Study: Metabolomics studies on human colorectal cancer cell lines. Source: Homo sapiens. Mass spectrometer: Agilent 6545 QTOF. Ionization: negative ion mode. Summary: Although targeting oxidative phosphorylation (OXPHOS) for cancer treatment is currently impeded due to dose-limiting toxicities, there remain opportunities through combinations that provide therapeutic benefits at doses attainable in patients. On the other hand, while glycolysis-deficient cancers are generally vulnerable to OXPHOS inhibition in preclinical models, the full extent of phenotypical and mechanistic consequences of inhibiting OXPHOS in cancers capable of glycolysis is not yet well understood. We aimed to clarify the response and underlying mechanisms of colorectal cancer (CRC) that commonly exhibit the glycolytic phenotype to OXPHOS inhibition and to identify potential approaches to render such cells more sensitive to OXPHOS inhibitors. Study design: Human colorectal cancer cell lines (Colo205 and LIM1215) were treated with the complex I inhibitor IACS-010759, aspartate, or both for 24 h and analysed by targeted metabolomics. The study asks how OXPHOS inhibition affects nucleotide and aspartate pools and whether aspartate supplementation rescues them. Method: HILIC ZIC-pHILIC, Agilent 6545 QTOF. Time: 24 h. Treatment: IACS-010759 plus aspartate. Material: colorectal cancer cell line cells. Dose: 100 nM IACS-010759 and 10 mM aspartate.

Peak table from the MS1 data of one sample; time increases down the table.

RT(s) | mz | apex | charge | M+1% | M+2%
1027 | 418.098 | 2.2e3 | - | - | -
1028 | 484.064 | 2.7e3 | - | - | -
1029 | 314.116 | 8.7e3 | - | - | -
1029 | 361.006 | 4.9e3 | 1 | 25 | -
1029 | 336.099 | 3.8e3 | - | - | -
1029 | 258.941 | 3.1e3 | - | - | -
1030 | 293.042 | 6.1e3 | 1 | 21 | -
1030 | 595.055 | 2.6e3 | - | - | -
1030 | 315.043 | 2.1e3 | - | - | -
1030 | 506.039 | 2.0e3 | - | - | -
1031 | 167.060 | 7.4e3 | - | - | -
1031 | 417.095 | 7.4e3 | - | - | -
1031 | 293.060 | 3.6e3 | - | - | -
1031 | 504.128 | 3.2e3 | 1 | 45 | -
1031 | 108.025 | 2.3e3 | - | - | -
1031 | 90.022 | 2.1e3 | - | - | -
1031 | 271.058 | 2.0e3 | - | - | -
1031 | 291.130 | 5.4e3 | - | - | -
1032 | 109.041 | 6.9e3 | - | - | -
1032 | 483.075 | 2.5e3 | - | - | -
1033 | 108.013 | 4.4e3 | - | - | -
1033 | 335.094 | 3.8e3 | - | - | -
1033 | 315.023 | 3.8e3 | - | - | -
1033 | 286.059 | 2.7e3 | - | - | -
1033 | 594.992 | 2.5e3 | - | - | -
1033 | 84.057 | 2.0e3 | - | - | -
1034 | 560.897 | 7.7e3 | - | - | -
1034 | 270.096 | 3.6e3 | - | - | -
1034 | 291.151 | 3.0e3 | - | - | -
1034 | 357.075 | 2.1e3 | - | - | -
1034 | 101.072 | 8.8e3 | - | - | -
1034 | 101.085 | 5.0e3 | - | - | -
1034 | 84.046 | 3.0e3 | - | - | -
1034 | 314.040 | 2.5e3 | - | - | -
1034 | 460.107 | 2.3e3 | - | - | -
1034 | 80.965 | 2.0e3 | - | - | -
1035 | 301.064 | 3.7e3 | - | - | -
1035 | 156.030 | 2.9e3 | - | - | -
1035 | 199.954 | 2.0e3 | - | - | -
1036 | 292.078 | 5.3e3 | - | - | -
1036 | 207.036 | 3.3e3 | - | - | -
1036 | 448.027 | 2.4e3 | - | - | -
1036 | 301.084 | 2.1e3 | - | - | -
1036 | 160.062 | 2.1e3 | - | - | -
1036 | 616.056 | 2.3e3 | - | - | -
1037 | 270.076 | 8.4e3 | - | - | -
1037 | 270.095 | 4.5e3 | - | - | -
1037 | 109.054 | 3.8e3 | - | - | -
1037 | 444.996 | 2.0e3 | - | - | -
1037 | 320.025 | 2.0e3 | - | - | -
1038 | 603.987 | 2.3e3 | - | - | -
1038 | 319.026 | 7.6e3 | - | - | -
1038 | 448.002 | 4.3e3 | - | - | -
1038 | 341.107 | 2.9e3 | - | - | -
1038 | 278.099 | 2.2e3 | - | - | -
1038 | 293.175 | 2.2e3 | - | - | -
1038 | 469.056 | 2.1e3 | - | - | -
1039 | 322.062 | 2.2e3 | - | - | -
1040 | 300.079 | 4.9e3 | - | - | -
1040 | 239.159 | 2.7e3 | - | - | -
1040 | 300.101 | 2.6e3 | - | - | -
1040 | 312.093 | 4.3e3 | - | - | -
1040 | 573.016 | 2.2e3 | - | - | -
1041 | 114.033 | 5.2e3 | - | - | -
1041 | 81.954 | 4.0e3 | - | - | -
1041 | 312.114 | 2.7e3 | - | - | -
1041 | 273.006 | 2.4e3 | - | - | -
1041 | 428.025 | 2.3e3 | - | - | -
1042 | 267.071 | 6.0e3 | - | - | -
1042 | 301.007 | 2.9e3 | - | - | -
1042 | 494.992 | 2.1e3 | - | - | -
1042 | 304.090 | 5.6e3 | - | - | -
1043 | 89.043 | 5.7e3 | - | - | -
1043 | 134.035 | 4.8e3 | - | - | -
1043 | 134.048 | 3.3e3 | - | - | -
1043 | 331.009 | 2.8e3 | - | - | -
1044 | 115.017 | 9.6e3 | - | - | -
1044 | 487.097 | 4.2e3 | - | - | -
1044 | 257.924 | 2.1e3 | - | - | -
1045 | 287.068 | 4.0e3 | - | - | -
1045 | 267.090 | 2.7e3 | - | - | -
1046 | 114.020 | 9.4e3 | - | - | -
1046 | 287.049 | 7.6e3 | - | - | -
1046 | 417.095 | 5.6e3 | - | - | -
1046 | 352.096 | 2.3e3 | - | - | -
1046 | 297.991 | 4.9e3 | - | - | -
1046 | 258.940 | 3.5e3 | - | - | -
1046 | 1005.008 | 2.5e3 | - | - | -
1047 | 271.023 | 4.2e3 | - | - | -
1047 | 164.000 | 2.6e3 | - | - | -
1048 | 279.046 | 5.7e3 | - | - | -
1048 | 89.056 | 2.5e3 | - | - | -
1048 | 154.030 | 4.6e3 | - | - | -
1048 | 629.057 | 2.9e3 | - | - | -
1048 | 224.023 | 2.6e3 | - | - | -
1048 | 81.965 | 2.5e3 | - | - | -
1048 | 753.068 | 2.2e3 | - | - | -
1049 | 154.012 | 9.3e3 | - | - | -
1049 | 297.971 | 9.0e3 | 1 | 20 | -
1049 | 710.045 | 4.4e3 | 1 | 33 | -
1049 | 155.962 | 2.3e3 | - | - | -
1049 | 305.994 | 2.0e3 | - | - | -
1049 | 383.971 | 2.0e3 | - | - | -
1050 | 375.972 | 3.8e3 | - | - | -
1050 | 331.002 | 2.5e3 | - | - | -
1050 | 131.060 | 7.2e3 | - | - | -
1050 | 194.004 | 2.9e3 | - | - | -
1050 | 274.104 | 2.2e3 | - | - | -
1050 | 632.067 | 2.2e3 | - | - | -
1051 | 323.027 | 1.0e4 | 1 | 15 | -
1051 | 271.003 | 8.7e3 | - | - | -
1051 | 775.048 | 2.5e3 | - | - | -
1051 | 614.141 | 2.4e3 | - | - | -
1052 | 128.022 | 3.6e3 | - | - | -
1052 | 259.975 | 2.7e3 | - | - | -
1052 | 375.949 | 8.1e3 | - | - | -
1052 | 299.969 | 3.5e3 | - | - | -
1052 | 335.934 | 2.7e3 | - | - | -
1052 | 269.963 | 2.2e3 | - | - | -
1053 | 323.048 | 5.2e3 | - | - | -
1054 | 628.054 | 1.0e4 | - | - | -
1054 | 613.138 | 9.2e3 | - | - | -
1054 | 650.035 | 4.8e3 | 1 | 26 | -
1054 | 208.985 | 4.5e3 | - | - | -
1054 | 209.003 | 2.2e3 | - | - | -
1056 | 344.978 | 3.3e3 | - | - | -
1057 | 441.898 | 2.3e3 | - | - | -
1057 | 365.939 | 2.3e3 | - | - | -
1057 | 710.077 | 2.0e3 | - | - | -
1057 | 118.065 | 2.0e3 | - | - | -
1058 | 79.003 | 2.2e3 | - | - | -
1059 | 672.018 | 3.4e3 | - | - | -
1061 | 120.053 | 4.4e3 | - | - | -
1061 | 112.040 | 2.7e3 | - | - | -
1061 | 345.001 | 2.1e3 | - | - | -
1061 | 103.040 | 3.1e3 | - | - | -
1061 | 292.911 | 2.4e3 | - | - | -
1063 | 129.034 | 4.3e3 | - | - | -
1063 | 129.019 | 7.6e3 | - | - | -
1063 | 310.901 | 3.1e3 | - | - | -
1063 | 394.997 | 2.5e3 | - | - | -
1063 | 313.930 | 2.3e3 | - | - | -
1064 | 117.033 | 4.4e3 | - | - | -
1065 | 156.947 | 5.2e3 | - | - | -
1065 | 352.097 | 3.2e3 | - | - | -
1065 | 233.942 | 2.6e3 | - | - | -
1065 | 215.052 | 2.3e3 | - | - | -
1066 | 154.036 | 2.9e3 | - | - | -
1066 | 170.997 | 2.1e3 | - | - | -
1066 | 139.015 | 2.0e3 | - | - | -
1067 | 61.004 | 4.0e3 | - | - | -
1067 | 257.928 | 3.0e3 | - | - | -
1067 | 148.033 | 2.7e3 | - | - | -
1067 | 60.994 | 8.1e3 | - | - | -
1067 | 440.860 | 4.8e3 | - | - | -
1067 | 234.926 | 3.7e3 | - | - | -
1068 | 228.949 | 5.4e3 | - | - | -
1068 | 562.898 | 3.4e3 | - | - | -
1068 | 137.936 | 2.2e3 | - | - | -
1068 | 603.986 | 2.0e3 | - | - | -
1069 | 117.019 | 8.0e3 | - | - | -
1071 | 275.124 | 7.1e3 | 1 | 16 | -
1071 | 162.960 | 3.4e3 | - | - | -
1071 | 506.830 | 2.9e3 | - | - | -
1071 | 336.901 | 2.2e3 | - | - | -
1072 | 334.895 | 9.3e3 | - | - | -
1072 | 336.898 | 3.3e3 | - | - | -
1073 | 400.867 | 7.3e3 | - | - | -
1073 | 307.110 | 2.0e3 | - | - | -
1073 | 400.890 | 4.0e3 | - | - | -
1074 | 334.124 | 3.3e3 | - | - | -
1074 | 275.143 | 3.1e3 | - | - | -
1077 | 258.940 | 3.8e3 | - | - | -
1077 | 440.884 | 2.9e3 | - | - | -
1077 | 127.026 | 2.4e3 | - | - | -
1077 | 233.019 | 2.2e3 | - | - | -
1078 | 74.036 | 6.3e3 | - | - | -
1078 | 257.930 | 2.0e3 | - | - | -
1079 | 228.931 | 1.0e4 | - | - | -
1079 | 546.822 | 2.2e3 | - | - | -
1079 | 214.914 | 2.0e3 | - | - | -
1079 | 122.982 | 9.8e3 | - | - | -
1079 | 377.936 | 2.2e3 | - | - | -
1080 | 126.031 | 2.9e3 | - | - | -
1081 | 188.955 | 7.6e3 | - | - | -
1081 | 231.059 | 6.3e3 | - | - | -
1081 | 189.030 | 3.1e3 | - | - | -
1082 | 126.017 | 4.6e3 | - | - | -
1082 | 189.013 | 4.2e3 | - | - | -
1082 | 278.000 | 3.7e3 | - | - | -
1082 | 188.017 | 3.7e3 | - | - | -
1082 | 259.014 | 2.9e3 | - | - | -
1083 | 231.078 | 3.5e3 | - | - | -
1083 | 483.900 | 2.0e3 | - | - | -
1084 | 294.923 | 5.7e3 | - | - | -
1084 | 443.908 | 2.3e3 | - | - | -
1085 | 334.916 | 4.2e3 | - | - | -
1086 | 169.098 | 2.3e3 | - | - | -
1087 | 188.035 | 4.0e3 | - | - | -
1088 | 229.011 | 2.3e3 | - | - | -
1089 | 325.134 | 4.1e3 | - | - | -
1089 | 86.012 | 3.7e3 | - | - | -
1089 | 139.016 | 2.3e3 | - | - | -
1090 | 388.112 | 2.3e3 | - | - | -
1091 | 322.044 | 3.1e3 | - | - | -
1091 | 400.890 | 2.7e3 | - | - | -
1092 | 325.113 | 6.4e3 | - | - | -
1092 | 436.843 | 2.3e3 | - | - | -
1092 | 388.108 | 2.2e3 | - | - | -
1092 | 247.452 | 2.1e3 | - | - | -
1093 | 562.898 | 3.3e3 | - | - | -
1094 | 286.889 | 2.4e3 | - | - | -
1094 | 158.944 | 2.1e3 | - | - | -
1095 | 156.960 | 2.5e3 | - | - | -
1096 | 224.915 | 2.9e3 | - | - | -
1096 | 188.035 | 2.3e3 | - | - | -
1097 | 234.923 | 4.1e3 | - | - | -
1099 | 101.025 | 5.0e3 | - | - | -
1099 | 306.097 | 3.9e3 | - | - | -
1099 | 394.997 | 2.4e3 | - | - | -
1099 | 257.928 | 2.4e3 | - | - | -
1100 | 103.004 | 3.8e3 | - | - | -
1100 | 145.014 | 3.8e3 | - | - | -
1100 | 352.860 | 3.3e3 | - | - | -
1100 | 103.016 | 2.1e3 | - | - | -
1102 | 331.001 | 2.0e3 | - | - | -
1102 | 220.936 | 2.0e3 | - | - | -
1103 | 259.022 | 9.0e3 | - | - | -
1103 | 101.037 | 2.5e3 | - | - | -
1104 | 231.004 | 2.6e3 | - | - | -
1105 | 264.907 | 2.2e3 | - | - | -
1105 | 260.916 | 2.0e3 | - | - | -
1107 | 100.986 | 3.1e3 | - | - | -
1107 | 458.825 | 2.0e3 | - | - | -
1107 | 82.975 | 2.1e3 | - | - | -
1108 | 527.968 | 5.9e3 | 1 | 21 | -
1109 | 352.863 | 2.9e3 | - | - | -
1110 | 560.898 | 5.2e3 | - | - | -
1110 | 168.991 | 3.2e3 | - | - | -
1110 | 549.950 | 3.0e3 | - | - | -
1112 | 506.990 | 3.1e3 | - | - | -
1113 | 417.095 | 2.4e3 | - | - | -
1113 | 334.061 | 2.1e3 | - | - | -
1117 | 333.079 | 7.6e3 | 1 | 17 | -
1117 | 72.018 | 2.3e3 | - | - | -
1119 | 400.890 | 2.4e3 | - | - | -
1119 | 90.027 | 3.1e3 | - | - | -
1119 | 334.063 | 2.2e3 | - | - | -
1120 | 1005.007 | 2.4e3 | 1 | 35 | -
1120 | 235.991 | 2.3e3 | - | - | -
1121 | 135.033 | 7.1e3 | - | - | -
1121 | 242.980 | 2.2e3 | - | - | -
1123 | 154.995 | 6.0e3 | - | - | -
1123 | 72.994 | 3.5e3 | - | - | -
1123 | 155.011 | 2.9e3 | - | - | -
1123 | 159.010 | 2.1e3 | - | - | -
1125 | 87.009 | 5.0e3 | - | - | -
1125 | 136.985 | 2.9e3 | - | - | -
1125 | 1054.012 | 5.5e3 | - | - | -
1125 | 560.897 | 5.2e3 | - | - | -
1125 | 237.005 | 4.0e3 | - | - | -
1125 | 238.995 | 2.0e3 | - | - | -
1125 | 314.964 | 2.0e3 | - | - | -
1127 | 120.053 | 3.9e3 | - | - | -
1128 | 236.987 | 8.0e3 | 1 | 15 | -
1128 | 78.969 | 4.2e3 | - | - | -
1128 | 87.021 | 2.6e3 | - | - | -
1130 | 241.012 | 2.0e3 | - | - | -
1132 | 402.994 | 4.7e3 | - | - | -
1132 | 565.073 | 5.6e3 | - | - | -
1132 | 336.898 | 3.7e3 | - | - | -
1133 | 565.046 | 1.0e4 | 1 | 25 | 8
1133 | 294.923 | 5.2e3 | - | - | -
1134 | 403.017 | 2.5e3 | - | - | -
1134 | 259.920 | 2.2e3 | - | - | -
1134 | 174.971 | 4.0e3 | - | - | -
1134 | 337.925 | 3.7e3 | - | - | -
1134 | 302.927 | 2.3e3 | - | - | -
1136 | 587.027 | 3.3e3 | - | - | -
1136 | 609.010 | 2.2e3 | - | - | -
1137 | 560.897 | 5.2e3 | - | - | -
1138 | 271.999 | 3.0e3 | - | - | -
1138 | 115.934 | 2.0e3 | - | - | -
1139 | 302.929 | 2.0e3 | - | - | -
1140 | 352.098 | 2.9e3 | - | - | -
1140 | 111.001 | 2.1e3 | - | - | -
1142 | 156.959 | 3.8e3 | - | - | -
1142 | 154.037 | 3.2e3 | - | - | -
1142 | 350.869 | 2.2e3 | - | - | -
1142 | 245.917 | 2.1e3 | - | - | -
1144 | 131.007 | 2.1e3 | - | - | -
1145 | 120.053 | 4.3e3 | - | - | -
1145 | 194.939 | 3.0e3 | - | - | -
1145 | 310.922 | 2.6e3 | - | - | -
1146 | 260.016 | 2.3e3 | - | - | -
1146 | 260.035 | 2.0e3 | - | - | -
1146 | 258.940 | 5.0e3 | - | - | -
1146 | 144.975 | 3.2e3 | - | - | -
1147 | 362.071 | 2.6e3 | - | - | -
1148 | 362.050 | 4.0e3 | - | - | -
1148 | 294.924 | 3.8e3 | - | - | -
1148 | 417.095 | 3.7e3 | - | - | -
1148 | 494.993 | 2.0e3 | - | - | -
1148 | 370.868 | 2.5e3 | - | - | -
1148 | 197.975 | 2.0e3 | - | - | -
1150 | 127.026 | 2.0e3 | - | - | -
1151 | 234.924 | 6.5e3 | - | - | -
1152 | 444.995 | 2.6e3 | - | - | -
1153 | 352.097 | 3.2e3 | - | - | -
1153 | 189.050 | 3.6e3 | - | - | -
1153 | 283.264 | 3.1e3 | - | - | -
1153 | 293.890 | 2.3e3 | - | - | -
1153 | 189.069 | 2.0e3 | - | - | -
1154 | 155.962 | 5.1e3 | - | - | -
1155 | 228.950 | 3.0e3 | - | - | -
1155 | 353.078 | 2.1e3 | - | - | -
1156 | 260.024 | 2.6e3 | - | - | -
1156 | 440.130 | 2.2e3 | - | - | -
1157 | 425.079 | 3.0e3 | 1 | 28 | -
1157 | 259.921 | 2.3e3 | - | - | -
1157 | 292.891 | 9.1e3 | - | - | -
1157 | 156.947 | 7.6e3 | - | - | -
1157 | 233.924 | 7.4e3 | - | - | -
1157 | 275.088 | 2.7e3 | - | - | -
1158 | 292.911 | 5.4e3 | 1 | 27 | -
1159 | 310.901 | 6.0e3 | - | - | -
1159 | 313.930 | 4.7e3 | - | - | -
1159 | 234.923 | 5.5e3 | - | - | -
1159 | 196.903 | 2.2e3 | - | - | -
1160 | 310.876 | 3.2e3 | - | - | -
1160 | 214.914 | 2.9e3 | - | - | -
1160 | 391.907 | 2.5e3 | - | - | -
1160 | 204.929 | 2.0e3 | - | - | -
1161 | 194.906 | 2.9e3 | - | - | -
1161 | 221.059 | 2.5e3 | - | - | -
1161 | 188.035 | 2.3e3 | - | - | -
1161 | 238.978 | 4.5e3 | - | - | -
1161 | 352.097 | 4.1e3 | 1 | 32 | -
1161 | 281.002 | 2.4e3 | - | - | -
1161 | 325.183 | 2.0e3 | - | - | -
1162 | 233.942 | 4.1e3 | - | - | -
1162 | 313.952 | 2.3e3 | - | - | -
1163 | 190.014 | 4.4e3 | - | - | -
1163 | 156.960 | 3.9e3 | - | - | -
1163 | 190.031 | 2.5e3 | - | - | -
1163 | 146.025 | 3.9e3 | - | - | -
1163 | 132.923 | 2.2e3 | - | - | -
1163 | 257.932 | 2.1e3 | - | - | -
1164 | 234.940 | 3.2e3 | - | - | -
1164 | 137.936 | 2.6e3 | - | - | -
1165 | 257.924 | 2.3e3 | - | - | -
1165 | 188.998 | 2.2e3 | - | - | -
1165 | 331.001 | 2.1e3 | - | - | -
1166 | 422.068 | 3.7e3 | - | - | -
1166 | 311.168 | 2.1e3 | - | - | -
1167 | 258.940 | 4.3e3 | - | - | -
1167 | 744.081 | 3.8e3 | - | - | -
1167 | 562.899 | 2.6e3 | - | - | -
1167 | 234.023 | 2.4e3 | - | - | -
1167 | 137.987 | 2.3e3 | - | - | -
1167 | 416.088 | 2.2e3 | - | - | -
1168 | 417.096 | 4.3e3 | - | - | -
1168 | 130.993 | 3.4e3 | - | - | -
1168 | 394.997 | 2.4e3 | - | - | -
1169 | 371.538 | 4.5e3 | 2 | 35 | -
1169 | 316.998 | 2.7e3 | - | - | -
1169 | 239.158 | 2.5e3 | - | - | -
1169 | 132.030 | 2.5e3 | - | - | -
1169 | 238.995 | 2.4e3 | - | - | -
1169 | 215.033 | 4.3e3 | - | - | -
1169 | 326.031 | 2.2e3 | - | - | -
1170 | 215.050 | 2.7e3 | - | - | -
1170 | 293.175 | 2.3e3 | - | - | -
1171 | 241.051 | 3.9e3 | - | - | -
1171 | 155.080 | 2.4e3 | - | - | -
1171 | 170.997 | 2.2e3 | - | - | -
1171 | 222.015 | 2.6e3 | - | - | -
1172 | 78.977 | 2.6e3 | - | - | -
1172 | 233.020 | 2.4e3 | - | - | -
1172 | 189.030 | 2.2e3 | - | - | -
1173 | 61.999 | 8.3e3 | - | - | -
1173 | 239.140 | 5.1e3 | 1 | 19 | -
1173 | 298.988 | 4.4e3 | - | - | -
1174 | 417.095 | 3.9e3 | - | - | -
1174 | 204.058 | 2.2e3 | - | - | -
1175 | 144.045 | 2.7e3 | - | - | -
1176 | 221.029 | 8.4e3 | 1 | 15 | -
1176 | 117.033 | 6.8e3 | - | - | -
1176 | 241.030 | 6.2e3 | - | - | -
1176 | 155.066 | 4.4e3 | - | - | -
1176 | 111.008 | 2.7e3 | - | - | -
1176 | 361.028 | 2.4e3 | - | - | -
1176 | 239.041 | 7.6e3 | - | - | -
1176 | 201.055 | 7.2e3 | - | - | -
1176 | 361.006 | 4.0e3 | - | - | -
1176 | 111.008 | 2.2e3 | - | - | -
1177 | 169.098 | 2.3e3 | - | - | -
1178 | 283.048 | 8.5e3 | - | - | -
1178 | 85.030 | 6.9e3 | - | - | -
1178 | 215.032 | 5.5e3 | - | - | -
